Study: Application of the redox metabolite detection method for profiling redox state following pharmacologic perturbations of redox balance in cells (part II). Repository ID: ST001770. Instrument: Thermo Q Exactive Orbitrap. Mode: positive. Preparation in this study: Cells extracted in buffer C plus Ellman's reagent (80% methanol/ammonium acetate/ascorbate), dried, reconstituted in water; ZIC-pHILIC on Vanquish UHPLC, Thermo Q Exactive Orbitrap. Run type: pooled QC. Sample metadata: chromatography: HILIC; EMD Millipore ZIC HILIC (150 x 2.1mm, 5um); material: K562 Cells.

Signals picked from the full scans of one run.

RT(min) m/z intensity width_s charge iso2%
14.57 276.074 4.8e4 9 - -
14.61 714.392 5.6e4 9 - -
14.64 190.138 1.1e5 24 - -
14.64 779.515 1.1e5 11 - -
14.64 400.243 7.0e4 254 - -
14.64 621.692 5.3e4 15 - -
14.64 150.026 4.8e4 190 - -
14.68 132.077 5.0e4 26 - -
14.75 284.196 3.0e5 256 - -
14.75 139.123 6.2e4 265 - -
14.79 203.183 9.1e4 269 - -
14.79 146.159 5.7e4 66 - -
14.79 261.242 4.8e4 37 - -
14.79 684.200 4.7e4 9 - -
14.83 714.642 1.5e5 9 - -
14.83 201.972 8.5e4 223 - -
14.83 709.646 7.7e4 11 - -
14.83 251.185 5.4e4 260 - -
14.86 322.992 1.2e5 96 - -
14.86 262.906 9.6e4 83 - -
14.86 827.920 6.7e4 15 - -
14.86 521.064 6.0e4 15 - -
14.86 138.102 5.7e4 258 - -
14.94 828.087 8.6e4 18 - -
14.94 180.086 4.9e4 230 - -
15.01 710.505 6.7e4 15 - -
15.01 198.905 6.4e4 232 - -
15.01 177.957 6.3e4 138 - -
15.01 391.283 6.1e4 160 - -
15.01 538.162 5.3e4 33 - -
15.05 142.948 3.4e5 247 - -
15.05 205.086 8.5e4 267 - -
15.05 218.984 8.3e4 180 - -
15.05 222.920 7.3e4 239 - -
15.05 128.070 6.4e4 197 - -
15.05 100.112 5.8e4 226 - -
15.05 146.171 5.8e4 15 - -
15.05 193.133 5.1e4 74 - -
15.08 125.071 9.9e4 289 - -
15.08 217.950 8.0e4 199 - -
15.08 220.925 5.3e4 116 - -
15.12 621.191 9.0e4 24 - -
15.12 362.984 6.8e4 64 - -
15.16 239.932 4.9e4 147 - -
15.19 163.075 7.3e4 247 - -
15.19 278.202 6.4e4 228 - -
15.23 171.100 5.0e4 118 - -
15.26 203.006 1.5e5 193 - -
15.26 828.254 5.5e4 11 - -
15.34 621.693 7.6e4 13 - -
15.34 155.106 6.6e4 267 - -
15.37 290.268 5.0e4 230 - -
15.41 244.190 8.0e4 184 - -
15.41 166.107 5.7e4 256 - -
15.45 710.363 1.1e5 13 - -
15.48 709.647 4.8e4 13 - -
15.52 621.567 8.9e4 9 - -
15.52 150.112 7.5e4 269 - -
15.52 154.086 5.3e4 250 - -
15.56 285.199 4.8e4 96 - -
15.59 430.000 2.5e5 24 1 -
15.59 456.937 6.6e4 22 - -
15.74 827.920 6.3e4 11 - -
15.74 367.004 6.0e4 33 - -
15.74 197.008 4.7e4 55 - -
15.78 714.726 6.1e4 13 - -
15.81 193.143 5.0e4 125 - -
15.85 123.040 3.5e5 376 - -
15.85 621.192 7.0e4 9 - -
15.85 139.018 6.3e4 247 - -
15.89 154.948 4.7e4 101 - -
15.92 146.159 5.7e4 92 - -
15.99 257.153 4.9e4 11 - -
16.03 146.171 4.9e4 9 - -
16.03 212.105 4.7e4 11 - -
16.07 207.174 4.7e4 212 - -
16.14 828.254 5.7e4 28 - -
16.18 241.154 1.0e5 276 - -
16.18 223.954 7.2e4 151 - -
16.18 367.181 6.5e4 74 - -
16.18 212.084 5.0e4 11 - -
16.18 621.567 4.7e4 13 - -
16.21 164.067 9.6e4 234 - -
16.21 120.102 5.5e4 177 - -
16.21 125.090 5.1e4 184 - -
16.21 365.206 4.8e4 20 - -
16.25 149.117 5.3e4 252 - -
16.25 146.171 4.8e4 18 - -
16.29 621.192 6.3e4 15 - -
16.36 179.990 7.1e4 223 - -
16.54 128.953 4.7e5 153 - -
16.58 117.091 5.5e4 72 - -
16.58 270.148 5.2e4 44 - -
16.65 238.898 5.2e4 230 - -
16.76 621.442 5.9e4 11 - -
16.80 151.112 7.8e4 256 - -
16.80 621.317 6.7e4 33 - -
16.80 89.107 6.1e4 112 - -
16.80 282.221 5.5e4 210 - -
16.80 141.051 5.4e4 243 - -
